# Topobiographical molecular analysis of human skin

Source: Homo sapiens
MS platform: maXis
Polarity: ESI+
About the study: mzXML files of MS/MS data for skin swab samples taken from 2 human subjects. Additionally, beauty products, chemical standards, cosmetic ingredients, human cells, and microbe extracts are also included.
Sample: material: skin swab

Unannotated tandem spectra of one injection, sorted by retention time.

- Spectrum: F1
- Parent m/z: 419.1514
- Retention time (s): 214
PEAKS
	(115.053 34)
	(117.069 31)
	(127.055 15)
	(145.063 38)
	(146.067 19)
	(155.058 15)
	(167.068 24)
	(173.059 29)
	(190.058 33)
	(203.070 15)
	(205.084 100)
	(206.086 12)
	(207.064 12)
	(217.083 66)
	(218.080 12)
	(219.100 19)
	(235.094 60)
	(247.093 23)
	(265.105 36)
	(319.096 12)
	(323.131 14)
	(330.104 34)
	(331.118 11)
	(351.120 13)
	(369.125 12)
	(371.149 21)
	(383.145 38)
	(401.155 39)

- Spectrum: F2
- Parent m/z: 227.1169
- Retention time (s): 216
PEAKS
	(97.063 11)
	(105.032 20)
	(106.037 11)
	(107.083 26)
	(109.099 23)
	(117.063 11)
	(119.087 11)
	(121.064 14)
	(121.100 17)
	(123.081 17)
	(125.096 11)
	(127.071 11)
	(135.115 64)
	(136.117 17)
	(139.072 15)
	(142.127 11)
	(145.099 26)
	(149.060 43)
	(163.110 100)
	(177.078 12)
	(181.121 63)
	(183.099 12)
	(191.101 17)
	(207.134 11)
	(208.141 11)
	(209.076 11)
	(209.116 59)
	(210.117 22)

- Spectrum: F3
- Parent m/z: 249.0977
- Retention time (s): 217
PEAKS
	(91.052 66)
	(99.004 66)
	(107.083 72)
	(109.096 66)
	(123.118 83)
	(128.064 72)
	(133.102 76)
	(135.013 79)
	(139.983 66)
	(151.071 79)
	(157.978 66)
	(160.067 79)
	(172.052 100)
	(176.023 79)
	(181.055 72)
	(185.975 90)
	(190.001 76)
	(191.135 97)
	(203.114 79)
	(207.100 83)
	(210.112 83)
	(212.074 69)
	(215.107 69)
	(218.053 79)
	(221.073 83)
	(229.099 83)
	(233.162 100)
	(238.103 97)

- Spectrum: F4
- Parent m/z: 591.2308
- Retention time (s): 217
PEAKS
	(107.083 7)
	(134.067 8)
	(138.059 7)
	(187.126 8)
	(192.114 8)
	(193.135 9)
	(194.123 7)
	(213.088 9)
	(235.139 8)
	(237.162 10)
	(249.104 7)
	(253.056 8)
	(277.156 9)
	(295.208 8)
	(331.130 8)
	(338.123 8)
	(354.179 10)
	(363.173 11)
	(365.135 100)
	(366.136 11)
	(367.140 8)
	(397.167 9)
	(420.117 8)
	(452.136 8)
	(497.170 8)
	(507.226 8)
	(512.564 9)
	(515.245 8)

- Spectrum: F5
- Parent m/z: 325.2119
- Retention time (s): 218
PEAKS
	(91.053 97)
	(92.058 24)
	(95.085 22)
	(115.055 23)
	(127.140 22)
	(135.115 27)
	(137.127 28)
	(138.056 26)
	(151.147 24)
	(188.123 23)
	(213.068 22)
	(223.058 26)
	(233.165 100)
	(234.163 22)
	(237.094 28)
	(251.099 38)
	(254.170 26)
	(265.103 26)
	(267.256 29)
	(270.180 22)
	(277.070 22)
	(285.272 79)
	(288.098 22)
	(293.121 31)
	(301.096 23)
	(303.286 29)
	(309.166 22)
	(323.154 23)

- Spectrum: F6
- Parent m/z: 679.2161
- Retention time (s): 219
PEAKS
	(151.042 6)
	(162.098 5)
	(164.076 5)
	(175.035 5)
	(181.046 7)
	(221.132 6)
	(249.055 5)
	(278.080 5)
	(293.169 5)
	(299.153 6)
	(313.203 6)
	(337.102 63)
	(337.192 8)
	(338.108 8)
	(341.197 6)
	(365.135 100)
	(365.197 8)
	(366.135 37)
	(367.136 11)
	(367.209 5)
	(369.199 5)
	(440.777 6)
	(464.945 7)
	(483.282 5)
	(505.351 6)
	(516.975 6)
	(601.087 6)
	(620.138 5)

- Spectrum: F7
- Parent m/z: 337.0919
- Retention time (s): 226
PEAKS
	(99.041 10)
	(105.034 12)
	(133.086 10)
	(139.069 13)
	(148.083 13)
	(154.952 11)
	(166.080 19)
	(189.076 12)
	(202.899 13)
	(212.085 15)
	(221.070 11)
	(224.921 10)
	(234.119 13)
	(245.158 11)
	(257.248 13)
	(272.932 11)
	(275.269 11)
	(276.164 12)
	(301.175 12)
	(304.132 12)
	(319.213 12)
	(332.227 10)
	(335.125 12)
	(335.181 100)

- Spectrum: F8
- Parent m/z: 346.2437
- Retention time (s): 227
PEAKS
	(105.032 32)
	(105.066 10)
	(111.077 10)
	(127.111 12)
	(128.113 20)
	(153.130 16)
	(156.092 10)
	(163.073 45)
	(164.078 40)
	(165.081 17)
	(165.125 11)
	(194.115 10)
	(202.132 12)
	(203.120 10)
	(211.167 83)
	(212.172 15)
	(246.118 10)
	(257.186 11)
	(275.200 40)
	(293.210 55)
	(294.213 15)
	(309.208 14)
	(310.228 10)
	(311.176 14)
	(311.218 100)
	(312.224 37)
	(321.103 11)
	(326.140 12)

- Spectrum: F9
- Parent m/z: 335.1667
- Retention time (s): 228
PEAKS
	(105.032 67)
	(106.033 37)
	(121.063 39)
	(133.063 35)
	(147.080 35)
	(147.107 74)
	(149.058 100)
	(150.062 100)
	(151.063 50)
	(151.104 33)
	(165.065 41)
	(179.008 43)
	(189.136 41)
	(201.107 37)
	(233.052 37)
	(253.128 37)
	(260.055 39)
	(281.069 52)
	(308.080 44)
	(315.196 31)
	(333.164 72)
	(333.204 52)

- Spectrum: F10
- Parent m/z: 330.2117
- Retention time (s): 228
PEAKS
	(97.061 5)
	(105.031 28)
	(105.069 5)
	(116.052 5)
	(125.057 4)
	(129.053 4)
	(147.119 4)
	(149.058 100)
	(150.061 13)
	(151.120 5)
	(163.112 6)
	(191.099 5)
	(202.140 5)
	(207.103 5)
	(209.116 20)
	(210.117 10)
	(219.097 5)
	(222.082 5)
	(223.135 5)
	(231.135 6)
	(245.005 6)
	(254.094 6)
	(258.100 5)
	(277.180 6)
	(292.087 5)
	(293.217 6)
	(295.189 38)
	(296.196 7)

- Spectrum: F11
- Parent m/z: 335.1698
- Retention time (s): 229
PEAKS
	(91.055 37)
	(105.032 100)
	(131.071 30)
	(149.061 35)
	(150.981 40)
	(151.064 62)
	(151.110 30)
	(152.060 41)
	(161.057 41)
	(167.069 32)
	(177.096 46)
	(184.168 32)
	(187.113 35)
	(219.008 30)
	(221.162 40)
	(237.039 30)
	(248.027 32)
	(264.162 32)
	(269.080 32)
	(281.149 32)
	(294.099 35)
	(295.123 35)
	(295.345 40)
	(299.203 37)
	(305.159 32)
	(317.128 30)
	(317.163 30)
	(333.210 33)

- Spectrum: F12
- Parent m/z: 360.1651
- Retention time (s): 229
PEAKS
	(103.052 3)
	(105.032 48)
	(106.037 4)
	(143.091 3)
	(163.041 3)
	(163.073 100)
	(164.077 18)
	(165.073 3)
	(177.087 4)
	(178.100 3)
	(183.107 3)
	(197.012 3)
	(198.043 3)
	(201.045 3)
	(211.152 3)
	(221.073 3)
	(221.120 3)
	(226.064 3)
	(228.988 3)
	(241.087 3)
	(243.107 3)
	(261.111 3)
	(273.185 3)
	(277.139 3)
	(287.213 3)
	(301.258 3)
	(321.104 3)
	(335.187 3)

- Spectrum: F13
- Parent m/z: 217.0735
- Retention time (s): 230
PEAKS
	(93.066 38)
	(97.063 30)
	(102.044 38)
	(105.032 100)
	(106.038 29)
	(107.085 27)
	(109.098 32)
	(116.063 37)
	(125.060 27)
	(135.113 75)
	(139.034 27)
	(139.070 27)
	(153.125 79)
	(155.016 34)
	(156.050 33)
	(156.172 30)
	(160.994 27)
	(163.114 29)
	(171.091 37)
	(175.096 27)
	(177.162 30)
	(178.998 32)
	(181.081 32)
	(188.094 33)
	(197.009 27)
	(199.100 34)
	(201.113 52)
	(215.026 40)

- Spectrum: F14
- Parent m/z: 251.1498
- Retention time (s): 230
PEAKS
	(102.044 61)
	(105.031 54)
	(107.058 66)
	(114.048 61)
	(127.107 59)
	(133.100 71)
	(170.054 56)
	(189.057 51)
	(193.094 54)
	(193.113 49)
	(205.054 49)
	(207.146 46)
	(215.014 100)
	(218.053 51)
	(233.107 51)
	(233.151 76)
	(234.155 39)
	(238.099 66)
	(243.065 46)
	(249.115 61)
	(249.147 85)

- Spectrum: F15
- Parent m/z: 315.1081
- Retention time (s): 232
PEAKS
	(105.033 42)
	(143.069 5)
	(147.080 5)
	(149.058 100)
	(150.065 10)
	(159.112 6)
	(160.067 5)
	(160.112 6)
	(163.145 5)
	(173.084 7)
	(177.090 39)
	(178.092 5)
	(213.007 5)
	(217.079 5)
	(221.099 5)
	(225.144 5)
	(230.048 5)
	(234.079 6)
	(235.172 7)
	(245.204 8)
	(247.048 8)
	(248.133 5)
	(281.163 5)
	(281.232 5)
	(295.215 6)
	(313.101 5)
	(313.129 5)
	(313.161 6)

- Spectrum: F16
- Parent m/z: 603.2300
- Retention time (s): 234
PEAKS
	(111.082 4)
	(129.069 6)
	(131.087 4)
	(133.066 4)
	(163.071 6)
	(179.086 4)
	(205.037 4)
	(212.117 4)
	(213.167 4)
	(231.135 4)
	(261.106 18)
	(262.107 9)
	(263.119 8)
	(263.836 4)
	(297.148 5)
	(311.078 4)
	(325.166 5)
	(333.181 4)
	(365.135 100)
	(366.138 34)
	(367.143 6)
	(423.256 5)
	(423.330 4)
	(425.128 4)
	(430.189 4)
	(435.243 4)
	(443.234 4)
	(463.288 4)

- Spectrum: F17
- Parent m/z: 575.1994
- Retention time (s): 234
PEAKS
	(166.091 4)
	(169.066 3)
	(225.049 4)
	(231.081 4)
	(232.983 4)
	(236.122 4)
	(249.052 5)
	(261.109 22)
	(262.109 14)
	(289.176 5)
	(293.169 3)
	(295.143 4)
	(315.120 4)
	(323.186 4)
	(334.172 4)
	(337.102 100)
	(338.107 21)
	(339.111 6)
	(340.111 3)
	(365.132 11)
	(374.168 4)
	(411.264 4)
	(434.066 5)
	(493.237 4)
	(499.958 4)
	(540.361 4)
	(541.188 4)
	(543.276 4)

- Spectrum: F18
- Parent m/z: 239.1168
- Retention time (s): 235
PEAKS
	(105.032 49)
	(106.037 3)
	(121.066 4)
	(138.992 4)
	(153.089 5)
	(155.976 4)
	(157.993 4)
	(163.074 100)
	(164.079 22)
	(175.083 5)
	(192.139 4)
	(195.038 5)
	(223.129 6)
	(233.098 4)
	(235.078 4)
	(237.218 4)

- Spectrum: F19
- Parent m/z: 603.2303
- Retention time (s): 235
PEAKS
	(109.063 10)
	(113.059 9)
	(123.076 7)
	(130.078 8)
	(131.087 9)
	(141.091 8)
	(177.093 12)
	(222.145 8)
	(225.133 9)
	(261.108 22)
	(309.142 8)
	(319.107 8)
	(331.222 8)
	(340.137 8)
	(353.207 9)
	(355.221 8)
	(365.134 100)
	(366.135 30)
	(398.241 8)
	(424.300 12)
	(427.234 8)
	(450.269 8)
	(450.683 8)
	(481.130 9)
	(484.153 8)
	(505.705 8)
	(520.698 8)
	(526.316 8)

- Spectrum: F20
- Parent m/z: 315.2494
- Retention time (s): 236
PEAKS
	(91.052 4)
	(101.058 4)
	(105.033 25)
	(106.035 4)
	(111.078 4)
	(123.045 3)
	(124.117 3)
	(135.043 4)
	(149.059 63)
	(150.060 6)
	(151.071 4)
	(177.089 29)
	(178.094 2)
	(192.992 3)
	(212.200 100)
	(213.091 3)
	(213.203 15)
	(214.207 7)
	(231.090 3)
	(259.177 4)
	(277.093 4)
	(293.111 4)
	(295.058 3)
	(296.213 4)
	(305.111 3)
	(313.157 4)

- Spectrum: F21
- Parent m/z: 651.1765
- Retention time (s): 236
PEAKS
	(93.072 6)
	(105.034 5)
	(107.048 6)
	(123.076 7)
	(127.078 4)
	(133.067 5)
	(141.091 5)
	(143.079 5)
	(147.042 4)
	(149.096 5)
	(169.082 6)
	(172.995 5)
	(223.126 7)
	(263.168 5)
	(337.103 100)
	(338.105 11)
	(343.200 5)
	(365.135 10)
	(366.134 6)
	(404.227 5)
	(427.969 5)
	(429.229 5)
	(450.915 6)
	(470.141 5)
	(501.301 5)
	(508.817 6)
	(525.737 5)
	(625.368 6)

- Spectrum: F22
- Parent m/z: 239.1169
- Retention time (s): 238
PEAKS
	(105.032 52)
	(106.034 4)
	(123.041 1)
	(163.074 100)
	(164.078 12)

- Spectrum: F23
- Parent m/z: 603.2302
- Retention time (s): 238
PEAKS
	(163.046 2)
	(164.078 2)
	(168.973 2)
	(208.143 2)
	(255.147 2)
	(261.109 17)
	(262.113 5)
	(267.055 3)
	(277.156 2)
	(289.179 2)
	(301.182 2)
	(303.183 3)
	(320.194 3)
	(328.184 3)
	(337.097 2)
	(337.151 2)
	(357.209 2)
	(364.407 2)
	(365.134 100)
	(366.137 23)
	(367.056 2)
	(367.140 7)
	(383.225 3)
	(385.248 2)
	(410.208 2)
	(422.247 2)
	(515.205 2)
	(553.589 2)

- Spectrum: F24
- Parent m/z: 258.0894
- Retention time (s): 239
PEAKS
	(87.074 1)
	(105.032 40)
	(106.036 4)
	(113.058 1)
	(127.985 1)
	(133.016 1)
	(139.072 1)
	(145.069 1)
	(160.987 3)
	(163.074 100)
	(164.077 17)
	(164.106 1)
	(164.161 1)
	(165.077 3)
	(166.080 1)
	(178.999 2)
	(197.011 2)
	(209.065 1)
	(215.020 3)
	(217.080 2)
	(229.069 1)
	(236.086 1)
	(239.126 40)
	(240.128 11)
	(241.132 2)
	(243.055 1)
	(245.084 1)
	(256.235 1)

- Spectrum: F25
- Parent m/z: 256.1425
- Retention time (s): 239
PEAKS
	(105.032 19)
	(106.037 4)
	(116.999 1)
	(163.074 100)
	(164.076 12)
	(165.077 1)
	(229.078 1)

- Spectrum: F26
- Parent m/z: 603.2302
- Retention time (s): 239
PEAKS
	(105.034 2)
	(136.930 2)
	(139.034 2)
	(163.074 3)
	(177.091 3)
	(198.127 2)
	(233.113 2)
	(261.107 23)
	(262.110 5)
	(263.132 2)
	(265.081 2)
	(265.171 2)
	(304.205 2)
	(307.111 2)
	(365.136 100)
	(366.138 17)
	(366.197 2)
	(367.101 2)
	(388.137 3)
	(399.107 2)
	(417.156 2)
	(437.494 2)
	(464.778 2)
	(466.091 2)
	(501.983 2)
	(551.720 2)
	(558.000 2)
	(600.561 2)

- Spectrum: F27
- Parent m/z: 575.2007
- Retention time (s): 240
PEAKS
	(105.034 3)
	(123.078 3)
	(130.049 3)
	(131.085 3)
	(143.105 3)
	(177.106 3)
	(191.015 4)
	(199.077 4)
	(199.144 3)
	(215.028 3)
	(231.108 3)
	(257.142 3)
	(261.108 38)
	(262.111 8)
	(264.120 3)
	(314.186 3)
	(315.219 3)
	(323.079 3)
	(323.201 4)
	(337.103 100)
	(338.107 26)
	(340.074 4)
	(365.134 5)
	(366.138 3)
	(391.139 3)
	(401.083 3)
	(409.750 3)
	(416.672 3)

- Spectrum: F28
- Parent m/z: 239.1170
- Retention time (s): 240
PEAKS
	(105.033 52)
	(106.035 7)
	(123.042 1)
	(163.074 100)
	(164.078 17)
	(165.077 2)
	(227.058 1)

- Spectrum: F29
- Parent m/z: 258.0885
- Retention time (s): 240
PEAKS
	(105.032 31)
	(106.036 3)
	(128.961 3)
	(160.986 5)
	(163.073 100)
	(164.076 18)
	(165.084 2)
	(179.184 2)
	(183.096 2)
	(194.800 3)
	(201.180 2)
	(203.151 2)
	(215.125 2)
	(217.086 2)
	(219.209 2)
	(223.076 2)
	(228.068 3)
	(231.084 2)
	(236.085 3)
	(239.126 31)
	(240.126 9)
	(241.135 3)
	(246.043 2)
	(256.085 2)

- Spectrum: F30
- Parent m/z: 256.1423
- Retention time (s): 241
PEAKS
	(103.072 4)
	(104.084 3)
	(105.032 40)
	(106.035 3)
	(117.068 3)
	(117.093 2)
	(119.046 3)
	(123.042 2)
	(128.059 3)
	(131.110 3)
	(145.124 2)
	(163.074 100)
	(163.107 2)
	(164.077 17)
	(165.079 4)
	(179.144 3)
	(185.130 3)
	(187.088 2)
	(192.059 2)
	(209.047 3)
	(219.136 2)
	(226.160 3)
	(228.101 2)
	(233.101 3)
	(238.102 2)
	(239.126 4)

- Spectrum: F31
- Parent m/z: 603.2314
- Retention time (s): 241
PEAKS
	(105.067 4)
	(147.076 5)
	(155.085 4)
	(189.125 4)
	(197.006 5)
	(197.118 3)
	(200.124 4)
	(236.097 4)
	(237.128 4)
	(261.107 22)
	(262.112 6)
	(265.084 4)
	(285.086 4)
	(286.185 4)
	(302.678 4)
	(317.165 4)
	(335.696 5)
	(355.884 4)
	(365.135 100)
	(366.137 24)
	(367.142 7)
	(369.977 3)
	(377.236 4)
	(377.892 4)
	(411.244 4)
	(494.182 4)
	(525.709 4)
	(601.253 6)

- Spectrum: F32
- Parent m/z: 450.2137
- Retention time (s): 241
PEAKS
	(101.059 2)
	(111.043 7)
	(113.058 2)
	(127.075 3)
	(137.056 1)
	(155.069 11)
	(156.070 3)
	(173.077 2)
	(217.107 1)
	(236.076 1)
	(345.152 1)
	(389.176 3)
	(431.266 1)
	(433.207 100)
	(434.209 21)
	(435.210 4)

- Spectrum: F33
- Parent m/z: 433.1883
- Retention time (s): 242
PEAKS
	(99.043 8)
	(101.058 11)
	(111.042 39)
	(112.051 6)
	(113.059 29)
	(127.073 13)
	(137.059 8)
	(155.069 100)
	(173.080 32)
	(174.082 5)
	(199.092 5)
	(217.107 33)
	(218.105 9)
	(227.127 9)
	(231.124 7)
	(245.137 7)
	(261.131 23)
	(327.141 7)
	(345.151 15)
	(389.180 78)
	(390.185 16)
	(391.185 8)
	(401.218 7)
	(431.188 7)

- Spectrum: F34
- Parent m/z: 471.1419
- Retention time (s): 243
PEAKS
	(93.012 35)
	(123.043 40)
	(127.105 35)
	(135.082 53)
	(145.019 40)
	(163.072 35)
	(183.094 35)
	(208.137 47)
	(236.081 35)
	(239.098 38)
	(244.060 35)
	(245.068 38)
	(247.126 58)
	(253.046 38)
	(255.119 36)
	(256.098 44)
	(257.095 35)
	(261.111 100)
	(262.116 25)
	(285.090 38)
	(313.101 35)
	(364.149 36)
	(434.310 40)
	(453.248 65)
	(454.248 35)
	(468.339 24)

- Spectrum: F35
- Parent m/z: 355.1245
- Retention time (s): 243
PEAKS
	(111.040 3)
	(133.029 4)
	(137.056 3)
	(141.019 4)
	(145.015 10)
	(150.061 3)
	(155.070 13)
	(159.067 3)
	(163.027 8)
	(167.001 5)
	(179.066 3)
	(197.836 3)
	(201.085 3)
	(214.085 4)
	(225.891 3)
	(235.051 4)
	(236.079 100)
	(237.084 5)
	(238.072 4)
	(248.084 3)
	(253.106 4)
	(258.101 8)
	(268.087 3)
	(273.062 10)
	(291.079 7)
	(295.167 3)
	(324.095 3)
	(345.682 3)

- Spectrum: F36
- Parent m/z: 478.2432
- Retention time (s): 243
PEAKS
	(97.065 8)
	(105.031 43)
	(106.030 7)
	(109.101 7)
	(117.089 11)
	(125.089 7)
	(130.160 7)
	(163.073 100)
	(164.077 27)
	(183.096 8)
	(197.009 7)
	(236.079 9)
	(239.125 63)
	(240.131 8)
	(241.131 7)
	(244.068 14)
	(257.139 10)
	(261.107 21)
	(298.160 8)
	(359.177 7)
	(393.140 7)
	(401.227 7)
	(409.183 8)
	(415.266 8)
	(417.091 7)
	(433.210 7)
	(441.195 11)
	(445.227 7)

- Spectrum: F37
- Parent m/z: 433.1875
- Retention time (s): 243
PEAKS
	(101.058 17)
	(105.030 10)
	(107.083 8)
	(111.042 23)
	(113.059 13)
	(123.076 10)
	(127.076 13)
	(143.105 11)
	(155.068 100)
	(156.071 14)
	(157.073 11)
	(173.080 24)
	(213.113 15)
	(217.105 33)
	(218.108 10)
	(227.126 63)
	(228.129 18)
	(231.121 10)
	(245.134 31)
	(261.133 12)
	(281.139 8)
	(345.150 10)
	(379.189 8)
	(383.206 9)
	(389.180 39)
	(401.213 70)
	(413.213 28)
	(419.233 8)

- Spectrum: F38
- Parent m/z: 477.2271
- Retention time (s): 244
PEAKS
	(99.081 2)
	(105.032 28)
	(106.035 4)
	(107.086 2)
	(109.063 2)
	(117.090 21)
	(118.094 4)
	(123.042 5)
	(125.091 2)
	(163.074 100)
	(164.077 17)
	(199.066 2)
	(201.164 2)
	(217.144 2)
	(225.043 2)
	(226.124 2)
	(227.126 2)
	(239.127 62)
	(240.129 3)
	(246.140 2)
	(259.104 2)
	(261.109 5)
	(262.118 2)
	(294.116 2)
	(359.181 2)
	(384.149 2)
	(427.224 2)
	(461.301 2)

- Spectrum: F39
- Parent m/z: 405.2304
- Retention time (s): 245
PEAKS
	(97.106 6)
	(121.101 6)
	(123.045 6)
	(125.093 11)
	(126.114 6)
	(144.106 6)
	(149.018 7)
	(171.099 21)
	(189.110 9)
	(199.124 6)
	(217.142 69)
	(218.146 11)
	(227.126 40)
	(228.130 8)
	(245.137 69)
	(246.143 12)
	(258.097 13)
	(295.140 6)
	(295.212 6)
	(331.065 7)
	(365.129 9)
	(366.143 9)
	(369.222 23)
	(387.151 8)
	(387.235 100)
	(388.243 24)
	(399.099 10)
	(403.213 12)

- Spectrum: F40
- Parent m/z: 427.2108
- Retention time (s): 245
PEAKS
	(95.087 61)
	(109.065 53)
	(173.930 55)
	(177.085 71)
	(183.126 55)
	(196.056 53)
	(197.009 66)
	(211.131 61)
	(236.981 68)
	(247.082 68)
	(251.127 58)
	(261.109 97)
	(267.116 63)
	(271.100 53)
	(288.102 58)
	(305.073 53)
	(309.135 53)
	(309.167 58)
	(330.110 55)
	(359.256 63)
	(365.144 55)
	(369.098 66)
	(377.101 55)
	(380.176 61)
	(389.239 100)
	(395.224 58)
	(408.186 61)
	(425.223 61)

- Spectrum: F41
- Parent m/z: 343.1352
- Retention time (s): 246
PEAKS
	(104.999 3)
	(105.033 37)
	(105.069 3)
	(106.035 10)
	(111.053 3)
	(113.094 3)
	(127.107 6)
	(131.076 3)
	(143.077 3)
	(153.062 3)
	(155.108 4)
	(157.115 3)
	(163.074 100)
	(164.077 14)
	(165.083 5)
	(185.046 3)
	(186.073 3)
	(205.151 3)
	(227.169 3)
	(233.116 3)
	(237.214 4)
	(253.043 4)
	(257.082 3)
	(259.171 3)
	(261.140 3)
	(305.278 3)
	(310.178 4)
	(324.148 3)

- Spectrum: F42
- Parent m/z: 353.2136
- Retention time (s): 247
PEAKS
	(105.036 40)
	(109.103 31)
	(123.115 54)
	(130.076 35)
	(138.098 29)
	(143.003 37)
	(177.159 31)
	(200.930 46)
	(205.119 32)
	(208.123 31)
	(211.070 31)
	(225.115 34)
	(265.013 29)
	(289.115 31)
	(293.108 40)
	(302.173 40)
	(313.143 46)
	(315.194 35)
	(328.224 35)
	(332.209 38)
	(335.222 48)
	(351.114 32)
	(351.212 100)

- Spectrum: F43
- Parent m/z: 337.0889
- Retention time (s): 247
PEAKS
	(97.102 44)
	(100.077 35)
	(105.032 64)
	(109.067 32)
	(133.100 34)
	(161.133 40)
	(198.188 32)
	(205.125 39)
	(257.257 31)
	(261.182 39)
	(268.031 44)
	(293.050 34)
	(295.031 32)
	(301.172 32)
	(303.083 32)
	(314.140 39)
	(319.183 31)
	(321.172 35)
	(335.130 40)
	(335.176 100)
	(335.214 53)

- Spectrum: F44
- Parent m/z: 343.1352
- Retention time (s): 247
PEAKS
	(91.055 6)
	(105.032 44)
	(106.033 9)
	(107.052 6)
	(121.099 6)
	(139.067 5)
	(149.060 9)
	(149.093 7)
	(155.105 10)
	(163.074 100)
	(163.111 5)
	(164.080 16)
	(173.995 5)
	(185.117 6)
	(221.120 5)
	(225.117 6)
	(225.165 4)
	(227.161 5)
	(231.111 5)
	(261.177 5)
	(267.901 5)
	(273.218 8)
	(279.033 5)
	(283.186 4)
	(301.092 6)
	(307.186 6)
	(311.229 4)
	(341.234 7)

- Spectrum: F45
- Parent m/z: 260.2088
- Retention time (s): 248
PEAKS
	(88.075 42)
	(101.070 42)
	(103.068 42)
	(105.036 52)
	(106.086 42)
	(127.073 40)
	(129.064 48)
	(155.088 50)
	(157.085 50)
	(159.162 48)
	(175.078 52)
	(184.087 48)
	(199.168 100)
	(201.178 40)
	(207.133 48)
	(212.201 40)
	(213.045 52)
	(217.083 71)
	(219.073 40)
	(221.129 44)
	(237.098 35)
	(242.099 48)
	(243.191 56)
	(251.023 40)
	(258.087 44)

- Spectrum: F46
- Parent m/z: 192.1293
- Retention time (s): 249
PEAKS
	(91.053 18)
	(105.030 15)
	(107.081 14)
	(118.064 14)
	(119.049 100)
	(120.050 53)
	(123.115 14)
	(131.014 16)
	(135.117 30)
	(150.039 16)
	(151.969 14)
	(162.101 19)
	(167.975 13)
	(175.143 18)
	(178.074 14)
	(187.091 17)
	(190.163 21)

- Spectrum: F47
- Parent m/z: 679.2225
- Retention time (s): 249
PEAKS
	(117.069 5)
	(119.083 8)
	(121.068 6)
	(131.085 10)
	(163.069 5)
	(209.134 6)
	(228.101 5)
	(251.108 7)
	(268.132 6)
	(299.232 6)
	(315.111 5)
	(337.103 81)
	(338.105 21)
	(349.196 8)
	(362.414 7)
	(364.259 6)
	(365.133 100)
	(366.139 27)
	(367.138 9)
	(367.251 5)
	(393.727 6)
	(410.664 6)
	(444.290 6)
	(532.120 6)
	(543.967 8)
	(547.734 6)
	(575.717 8)
	(624.210 6)

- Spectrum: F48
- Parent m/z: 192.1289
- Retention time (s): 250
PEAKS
	(91.053 5)
	(100.074 6)
	(105.033 12)
	(107.081 7)
	(109.096 7)
	(115.010 8)
	(117.066 6)
	(119.047 100)
	(119.084 8)
	(120.052 19)
	(121.055 7)
	(123.043 11)
	(135.115 6)
	(145.105 7)
	(152.062 7)
	(155.103 12)
	(166.979 7)
	(167.977 6)
	(169.983 6)
	(173.097 5)
	(174.957 6)

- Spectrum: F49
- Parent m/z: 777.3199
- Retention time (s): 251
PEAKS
	(127.075 50)
	(133.061 46)
	(161.057 46)
	(175.110 46)
	(177.056 48)
	(201.127 46)
	(216.886 48)
	(223.133 100)
	(239.140 54)
	(327.098 52)
	(347.087 52)
	(363.205 58)
	(385.122 60)
	(400.752 62)
	(411.236 50)
	(437.175 56)
	(471.281 67)
	(492.301 58)
	(516.130 56)
	(559.056 54)
	(565.194 48)
	(568.995 50)
	(588.610 50)
	(598.180 50)
	(610.339 65)
	(729.191 48)
	(771.795 56)
	(775.761 50)

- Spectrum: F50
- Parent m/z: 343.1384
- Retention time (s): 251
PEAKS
	(91.086 5)
	(100.113 4)
	(105.032 50)
	(107.038 5)
	(110.068 4)
	(115.093 5)
	(131.085 8)
	(141.088 4)
	(163.074 100)
	(164.078 15)
	(165.080 5)
	(177.154 4)
	(179.105 4)
	(195.105 4)
	(209.162 4)
	(235.169 5)
	(251.193 7)
	(263.139 5)
	(267.158 4)
	(270.086 4)
	(273.179 4)
	(277.103 5)
	(283.167 4)
	(304.246 4)
	(305.232 4)
	(307.185 5)
	(327.205 4)
	(332.172 5)

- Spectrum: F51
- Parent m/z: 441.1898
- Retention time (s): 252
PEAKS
	(110.067 57)
	(119.079 48)
	(125.100 74)
	(133.098 48)
	(134.097 67)
	(141.070 52)
	(143.100 52)
	(163.003 55)
	(165.091 60)
	(184.066 50)
	(219.094 62)
	(229.066 60)
	(233.079 86)
	(234.101 55)
	(253.141 50)
	(253.977 62)
	(277.176 69)
	(293.172 52)
	(294.123 62)
	(360.146 57)
	(364.206 50)
	(373.219 55)
	(378.170 52)
	(385.166 52)
	(401.083 52)
	(419.147 67)
	(439.182 57)
	(439.227 100)
